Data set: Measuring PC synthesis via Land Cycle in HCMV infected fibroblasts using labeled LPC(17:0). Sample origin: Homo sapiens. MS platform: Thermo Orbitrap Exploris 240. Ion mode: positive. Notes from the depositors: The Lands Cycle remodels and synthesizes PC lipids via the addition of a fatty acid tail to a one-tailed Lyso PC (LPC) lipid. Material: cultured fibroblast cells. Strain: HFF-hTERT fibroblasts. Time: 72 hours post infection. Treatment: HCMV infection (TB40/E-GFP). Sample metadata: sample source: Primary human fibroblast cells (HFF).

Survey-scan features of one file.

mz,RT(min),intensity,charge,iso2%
878.8675,14.31,1.2e5,1,-
799.7294,14.31,1.1e5,1,-
832.7895,14.31,4.7e4,-,-
916.8832,14.31,4.1e4,-,-
1004.9569,14.34,4.2e4,-,-
1350.8728,14.38,6.9e4,2,-
973.8977,14.39,4.4e4,-,-
858.8050,14.40,5.2e4,-,-
942.8987,14.40,4.2e4,-,-
331.2482,14.42,4.3e4,-,-
685.4351,14.43,5.9e4,-,-
1281.0521,14.47,2.5e5,1,45
992.9568,14.47,1.9e5,1,29
1077.0511,14.47,1.4e5,1,30
1365.1462,14.47,1.1e5,1,-
1286.0076,14.47,7.7e4,1,-
1485.3029,14.47,4.8e4,-,-
852.8521,14.49,2.3e5,1,-
803.7031,14.49,1.6e5,1,-
824.8208,14.49,1.4e5,1,-
1387.8815,14.49,5.3e4,2,-
1487.3141,14.49,4.3e4,-,-
838.8363,14.49,4.2e4,-,-
852.8003,14.49,4.2e4,-,-
878.8160,14.50,7.3e4,-,-
864.8517,14.50,6.5e4,-,-
892.8830,14.51,5.1e5,1,24
813.7449,14.51,4.9e5,1,19
1018.9724,14.51,1.9e5,1,27
878.8671,14.51,9.7e4,1,-
829.7189,14.51,8.6e4,-,-
850.8359,14.51,6.9e4,1,-
1023.9273,14.51,5.2e4,-,-
660.5923,14.51,4.8e4,-,-
1103.0668,14.53,1.2e5,1,35
943.8507,14.53,4.3e4,-,-
1044.9881,14.56,8.2e4,1,-
1129.0820,14.56,6.7e4,1,-
1425.3905,14.60,9.2e4,2,-
1486.3056,14.60,4.8e4,-,-
